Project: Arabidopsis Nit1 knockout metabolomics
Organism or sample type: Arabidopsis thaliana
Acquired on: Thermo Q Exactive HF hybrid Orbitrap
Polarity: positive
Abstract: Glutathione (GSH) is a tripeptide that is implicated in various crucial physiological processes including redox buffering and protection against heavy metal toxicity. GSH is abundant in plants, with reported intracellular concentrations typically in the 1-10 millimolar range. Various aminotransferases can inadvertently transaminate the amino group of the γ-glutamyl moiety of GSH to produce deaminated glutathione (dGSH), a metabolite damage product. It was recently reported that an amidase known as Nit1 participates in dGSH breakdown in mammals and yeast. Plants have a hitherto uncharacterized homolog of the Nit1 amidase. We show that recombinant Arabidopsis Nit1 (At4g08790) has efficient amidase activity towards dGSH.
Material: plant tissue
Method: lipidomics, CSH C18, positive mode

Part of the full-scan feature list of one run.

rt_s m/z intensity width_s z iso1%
192 359.3161 1.2e6 2 1 27
192 341.3056 5.0e5 2 - -
192 822.5649 4.5e5 3 1 55
192 371.2411 3.3e5 7 - -
192 523.3608 3.2e5 3 - -
192 441.7970 2.9e5 4 - -
192 828.4941 2.9e6 2 1 55
192 599.4107 1.6e6 3 - -
192 150.3536 1.2e6 2 - -
192 491.3527 9.9e5 2 1 52
192 150.3575 8.0e5 2 - -
192 833.4503 7.7e5 2 - -
192 150.6044 5.8e5 3 - -
192 855.4321 5.7e5 2 - -
192 509.3634 4.0e5 2 - -
192 150.6082 3.7e5 2 - -
193 813.5496 7.5e5 5 - -
193 410.7784 4.9e5 5 - -
193 951.5669 4.1e5 2 - -
193 780.5266 2.4e6 4 1 40
193 301.1413 2.2e6 4 1 17
193 666.4715 2.2e6 2 1 33
193 324.2174 1.5e6 5 - -
193 722.4769 1.2e6 2 1 46
193 131.1626 1.0e6 6 - -
193 688.4543 6.6e5 2 - -
193 389.7731 3.7e5 3 2 42
193 816.5174 3.4e5 4 - -
193 852.5379 3.4e5 3 1 40
194 830.5554 2.3e6 3 1 47
194 413.2668 1.5e6 5 1 28
194 478.3899 8.2e5 6 1 26
194 436.3424 8.1e5 5 1 30
194 366.2644 7.1e5 24 - -
194 818.5310 5.8e5 3 1 39
194 565.4048 5.3e5 5 1 44
194 754.4663 3.4e5 2 - -
194 975.5664 1.5e6 2 1 41
194 146.0636 4.1e5 9 - -
194 827.4922 3.1e5 2 - -
195 806.4564 1.6e6 2 1 48
195 181.1224 1.5e6 6 1 11
195 190.6196 9.5e5 2 - -
195 527.3374 7.8e5 5 1 42
195 190.6252 6.1e5 2 - -
195 1078.9036 5.0e5 2 3 190
195 190.8704 4.4e5 2 - -
195 411.2800 3.3e5 2 - -
195 812.5446 2.0e6 5 - -
195 786.5285 6.2e5 4 1 61
195 362.3426 4.0e5 2 - -
195 781.9677 3.3e5 2 - -
195 829.5093 1.4e6 3 1 51
195 1077.2440 9.2e5 2 3 185
195 140.0684 8.7e5 3 - -
195 568.4244 6.5e5 2 - -
195 580.3807 3.0e5 2 - -
196 611.4677 3.2e6 2 1 47
196 808.5584 2.7e6 3 1 43
196 489.3135 1.8e6 2 - -
196 506.3396 4.9e5 2 - -
196 304.2114 4.1e5 5 - -
196 848.5806 4.0e5 7 - -
196 810.5286 3.9e5 3 - -
196 785.5995 3.4e5 3 - -
196 491.3520 3.4e5 3 - -
196 267.2686 3.8e6 3 1 22
196 557.4437 2.4e6 2 2 76
196 773.5193 1.6e6 3 1 43
196 365.3240 1.4e6 3 1 23
196 736.5979 1.3e6 2 2 90
196 232.1199 1.2e6 10 - -
196 660.4612 1.1e6 2 1 46
196 285.2793 1.1e6 2 - -
196 791.5500 9.9e5 2 1 42
196 431.3887 9.5e5 2 1 17
196 723.6334 6.4e5 2 - -
196 249.2580 6.3e5 2 - -
196 770.4971 6.3e5 3 1 54
196 752.4870 5.7e5 3 1 25
196 754.5006 4.1e5 2 - -
196 184.8985 3.6e5 2 - -
197 682.4675 1.1e6 2 - -
197 970.6107 9.8e5 3 1 43
197 471.3814 5.1e5 3 - -
197 981.7157 3.6e5 4 - -
197 589.4105 3.6e5 2 - -
197 393.2789 2.9e5 5 - -
197 776.5091 2.5e6 2 1 47
197 335.2586 1.7e6 2 - -
197 623.4079 1.6e6 2 - -
197 304.2641 1.0e6 2 - -
197 718.4822 6.7e5 2 - -
197 770.5355 5.9e5 6 1 70
197 1055.0856 3.2e5 2 2 146
198 758.4738 2.2e6 2 1 57
198 806.5392 1.6e6 3 1 39
198 787.4954 1.4e6 3 - -
198 790.5596 9.1e5 2 - -
198 820.5497 8.6e5 8 1 54
198 856.5714 8.4e5 3 1 48
198 744.5187 7.4e5 2 - -
198 801.5775 5.6e5 3 - -
198 420.2901 5.3e5 2 - -
198 753.5200 5.0e5 2 - -
198 828.5770 3.5e5 2 - -
198 567.4206 2.3e6 2 1 40
198 798.5665 1.1e6 2 1 52
198 810.4908 8.0e5 2 - -
198 781.4643 3.6e5 3 - -
198 627.4633 3.5e5 2 - -
198 804.5408 3.5e5 2 - -
198 449.2858 8.6e5 2 - -
198 427.7814 5.4e5 3 2 37
198 256.2275 5.0e5 2 - -
198 358.3086 3.9e5 2 - -
198 262.2535 3.8e5 2 - -
198 609.4522 3.0e5 2 - -
199 1066.2371 1.8e6 2 3 150
199 568.3802 5.2e5 2 - -
199 419.2953 5.2e5 2 - -
199 756.4815 5.0e5 2 - -
200 441.7968 5.8e5 3 2 59
200 353.2480 4.1e5 2 - -
200 212.0747 3.3e5 89 - -
200 1059.5939 2.9e5 5 - -
200 628.1958 6.6e5 2 - -
200 629.1962 4.4e5 1 - -
201 788.5446 1.3e6 2 1 41
201 815.5281 5.3e5 3 1 55
201 882.5875 4.2e5 3 1 52
201 730.4672 3.7e5 2 1 40
201 826.5243 4.7e5 2 1 53
201 664.4562 3.8e5 2 1 40
201 146.0636 3.7e5 6 - -
202 1007.5559 4.0e5 5 - -
202 325.2209 3.9e5 8 - -
202 312.3265 3.7e5 2 - -
202 214.0804 1.5e6 9 - -
202 214.0709 3.4e5 6 - -
203 401.3421 6.5e5 2 1 26
203 413.3420 3.0e5 3 - -
203 302.1449 9.3e5 7 1 13
203 226.9516 4.0e5 7 - -
203 507.3663 3.5e5 3 - -
203 324.2174 2.1e6 8 - -
203 765.4560 1.3e6 3 1 42
203 760.5007 5.3e5 3 1 65
203 686.4769 4.7e5 2 1 39
203 854.5923 4.3e5 4 1 44
203 469.3660 3.0e5 2 - -
203 703.5091 2.9e5 2 2 82
203 216.9231 2.9e5 7 - -
204 652.4796 1.3e6 2 1 36
204 657.4352 8.9e5 2 - -
204 789.5486 7.2e5 2 - -
204 840.5401 5.6e5 3 1 58
204 746.4985 3.9e5 2 1 37
204 214.0743 6.0e5 27 - -
204 214.1092 3.5e5 2 - -
204 256.2277 3.2e5 2 - -
204 214.0338 3.0e5 15 - -
204 681.4949 2.9e5 2 2 84
205 279.1522 3.2e5 5 - -
205 830.5105 1.3e6 2 1 47
205 366.2644 9.5e5 9 - -
205 846.5141 8.7e5 1 1 50
205 565.4052 6.4e5 4 - -
205 851.4707 6.2e5 2 1 46
205 242.1209 5.7e5 35 - -
205 776.5091 5.0e5 2 1 44
205 659.4824 4.9e5 2 2 95
205 835.4654 4.3e5 1 - -
206 678.4946 1.2e6 2 - -
206 582.4068 1.1e6 2 - -
206 462.3434 1.0e6 2 - -
206 637.4685 8.6e5 3 - -
206 794.5318 8.5e5 3 1 54
206 411.7866 5.9e5 5 2 41
206 188.0551 5.2e5 33 - -
206 796.5499 3.3e6 3 1 47
206 587.4675 2.4e6 2 1 45
206 875.6317 1.8e6 2 2 117
206 605.4790 1.6e6 2 - -
206 730.4674 1.1e6 2 - -
206 228.1052 5.7e5 34 - -
206 627.4040 5.5e5 3 1 47
206 615.4591 4.9e5 2 2 95
206 142.0778 3.7e5 2 - -
206 230.1406 3.4e5 16 - -
206 141.0700 3.4e5 2 - -
206 363.2690 3.1e5 3 - -
206 1159.8449 3.1e5 2 1 108
207 137.8571 2.8e6 2 - -
207 307.2423 2.6e6 2 1 34
207 345.2582 2.6e6 2 1 33
207 549.4109 2.6e6 2 1 40
207 138.1044 1.7e6 2 - -
207 429.3160 1.7e6 2 1 32
207 788.5446 1.6e6 3 - -
207 175.1484 1.6e6 2 - -
207 121.0286 1.4e6 2 - -
207 191.0706 1.4e6 2 - -
207 1119.8563 1.3e6 2 1 81
207 138.1078 1.2e6 2 - -
207 471.3628 1.0e6 2 - -
207 767.5307 8.5e5 2 - -
207 333.2580 8.0e5 2 - -
207 321.2581 8.0e5 2 - -
207 349.2527 7.8e5 2 - -
207 133.1014 7.6e5 2 - -
207 267.2109 7.3e5 2 - -
207 135.1169 7.0e5 2 - -
207 193.1590 7.0e5 2 - -
207 411.3049 5.4e5 2 - -
207 285.2215 4.5e5 2 - -
207 201.1640 4.5e5 2 - -
207 157.1014 4.4e5 2 - -
207 197.1328 4.2e5 2 - -
207 495.3619 4.2e5 2 - -
207 138.3554 3.1e5 2 - -
207 492.4050 3.0e6 3 1 27
207 167.0340 2.8e6 2 - -
207 209.0812 1.7e6 2 - -
207 261.1489 1.5e6 2 - -
207 627.4780 1.5e6 3 - -
207 628.4826 1.0e6 2 - -
207 435.3219 1.0e6 3 1 35
207 145.1014 9.6e5 2 - -
207 128.0621 6.4e5 2 - -
207 258.0980 5.9e5 18 - -
207 953.5811 4.9e5 2 - -
207 165.0702 4.6e5 2 - -
207 190.0500 4.6e5 2 - -
208 300.1450 1.1e6 35 - -
208 459.3225 7.3e5 2 - -
208 464.3738 7.0e5 3 1 20
208 593.4429 7.0e5 2 - -
208 159.0113 6.0e5 40 - -
208 803.5443 5.9e5 1 - -
208 424.7943 5.7e5 5 - -
208 429.2407 5.3e5 2 - -
208 129.1023 5.0e5 5 - -
208 450.3586 4.3e5 3 - -
208 770.5338 2.5e6 4 1 42
208 785.4824 8.5e5 3 - -
208 301.1412 7.1e5 2 - -
208 787.4975 4.3e5 2 1 37
208 883.4629 1.2e6 1 1 36
208 214.0994 1.2e6 5 - -
208 416.3741 9.4e5 2 - -
208 458.4211 9.2e5 2 1 36
208 259.1910 5.9e5 2 - -
208 724.4920 4.8e5 2 - -
208 171.1493 4.5e5 24 - -
209 354.3373 4.4e5 2 - -
209 798.5640 2.6e6 3 1 45
210 782.5420 3.0e6 2 - -
210 712.4925 2.0e6 2 - -
210 550.4175 1.8e6 2 - -
210 848.5818 1.7e6 2 1 40
210 822.5660 1.6e6 2 1 45
210 754.5024 1.5e6 2 - -
210 762.5172 1.4e6 2 1 49
210 214.1272 1.2e6 2 - -
210 746.4975 1.1e6 2 1 35
210 377.2844 9.8e5 7 1 30
210 814.5603 9.7e5 3 1 48
210 584.4220 8.6e5 4 - -
210 730.5020 8.2e5 2 - -
210 214.1337 7.8e5 2 - -
210 850.5924 6.4e5 2 1 42
210 613.4825 6.2e5 2 - -
210 816.5366 5.8e5 3 1 72
210 214.3782 5.8e5 2 - -
210 884.5566 5.2e5 2 - -
210 807.5380 5.2e5 7 - -
210 601.4254 5.2e5 2 - -
210 877.4877 4.7e5 3 1 46
210 614.4929 4.4e5 3 - -
210 403.7709 4.2e5 4 - -
210 630.5102 4.0e5 2 - -
210 780.5202 3.9e5 3 1 58
210 836.5875 3.8e5 2 - -
210 746.5344 3.7e5 2 - -
210 425.2958 3.6e5 3 - -
210 181.1225 3.5e5 2 - -
210 774.5651 1.3e6 5 1 46
210 383.3314 9.7e5 2 - -
210 461.3996 4.7e5 2 - -
210 447.3267 4.5e5 2 1 17
210 527.4040 4.4e5 2 2 63
210 146.0636 4.3e5 9 - -
211 593.4575 2.6e6 3 1 42
211 765.4716 1.3e6 2 1 48
211 417.3160 3.0e5 2 - -
211 557.4212 2.7e6 2 1 37
211 335.2585 2.0e6 3 - -
211 337.2743 1.9e6 3 1 20
211 304.2639 1.6e6 3 1 25
211 306.2796 1.6e6 3 1 19
211 214.0803 1.3e6 4 - -
211 764.5321 1.0e6 3 1 53
211 298.3109 9.7e5 2 - -
211 783.5672 6.4e5 2 - -
211 307.2273 5.4e5 2 - -
211 441.3349 4.2e5 3 - -
211 144.1749 3.1e5 4 - -
211 787.4540 1.2e6 2 1 45
211 720.4979 9.9e5 3 1 52
211 755.5361 9.3e5 3 1 44
211 794.5348 7.4e5 2 1 49
211 757.4298 5.3e5 2 - -
211 427.7815 5.0e5 4 2 30
211 505.3906 3.7e5 3 - -
212 832.5712 1.5e6 2 1 49
212 312.3265 6.6e5 2 - -
212 800.5809 5.9e5 4 1 52
212 279.1526 4.1e5 5 - -
212 789.5118 3.8e5 2 - -
212 301.1412 2.7e6 3 1 22
212 813.5133 1.8e6 3 1 62
212 415.3575 1.4e6 3 1 27
212 728.4876 6.6e5 3 - -
212 758.4976 4.5e5 2 - -
212 1060.3488 4.3e5 3 - -
213 413.2666 2.5e6 2 1 25
213 324.2173 1.4e6 5 - -
213 368.4256 6.9e5 3 1 28
213 569.4578 2.9e5 3 - -
213 479.3737 7.6e5 2 - -
213 780.4815 5.7e5 2 1 36
213 856.6068 4.9e5 2 - -
213 1060.5977 3.9e5 4 - -
214 187.6235 1.4e6 2 - -
214 409.3790 9.4e5 2 - -
214 187.6288 9.0e5 2 - -
214 770.5333 8.2e5 2 1 44
214 187.8743 6.6e5 2 - -
214 1059.8445 4.5e5 3 - -
214 187.8795 4.2e5 2 - -
214 421.3104 3.8e5 2 - -
214 191.0706 3.5e5 5 - -
214 772.5494 1.6e6 2 1 47
214 947.5135 1.6e6 3 1 59
214 954.6152 1.6e6 2 1 44
214 884.6021 1.4e6 3 1 55
214 806.5365 1.0e6 6 - -
214 747.5042 9.7e5 2 - -
214 232.8805 8.7e5 3 - -
214 441.7967 6.1e5 2 - -
214 729.4943 5.5e5 2 1 66
214 232.8881 5.5e5 3 - -
214 233.1315 5.3e5 3 - -
214 882.5869 3.5e5 2 - -
214 233.1387 3.1e5 3 - -
214 820.5492 3.0e5 2 - -
214 231.6420 3.4e6 2 2 18
214 335.2583 3.3e6 2 1 20
214 307.2271 2.6e6 2 1 25
214 231.6494 2.1e6 2 2 17
214 567.4415 1.8e6 2 - -
214 231.8927 1.8e6 2 - -
214 828.5386 1.6e6 3 1 36
214 953.5984 1.2e6 2 - -
214 231.9001 1.2e6 2 - -
214 816.5398 8.5e5 3 1 57
214 146.3602 4.0e5 2 - -
215 782.5359 4.8e5 3 1 55
215 788.5456 8.9e5 3 1 50
216 364.3579 1.6e6 2 1 22
216 408.7733 6.8e5 4 2 35
216 494.3846 5.5e5 3 - -
216 700.4930 4.1e5 2 - -
216 146.0636 4.1e5 17 - -
216 970.6117 4.1e5 2 - -
216 854.5569 3.0e5 2 - -
216 812.5054 1.1e6 2 - -
216 228.1964 6.5e5 4 - -
217 473.3188 8.5e5 2 1 34
217 794.5344 6.9e5 2 1 46
217 585.4304 4.9e5 4 - -
217 592.4583 1.2e6 2 1 41
217 131.1626 1.1e6 20 - -
217 395.3678 1.1e6 2 1 39
217 776.5231 4.1e5 2 - -
217 797.5511 3.7e5 3 - -
217 144.1749 3.3e5 16 - -
218 597.4135 2.8e6 2 1 41
218 845.5038 2.7e6 2 1 49
218 840.5469 1.4e6 3 1 51
218 567.4205 1.0e6 4 - -
218 694.5034 9.8e5 2 1 30
218 811.4562 9.4e5 3 1 44
218 443.3505 6.4e5 2 1 22
218 1171.8375 5.8e5 2 1 53
218 385.3471 4.6e5 2 - -
218 808.5514 4.0e5 2 1 72
218 1060.0966 3.9e5 2 - -
218 325.2211 3.5e5 7 - -
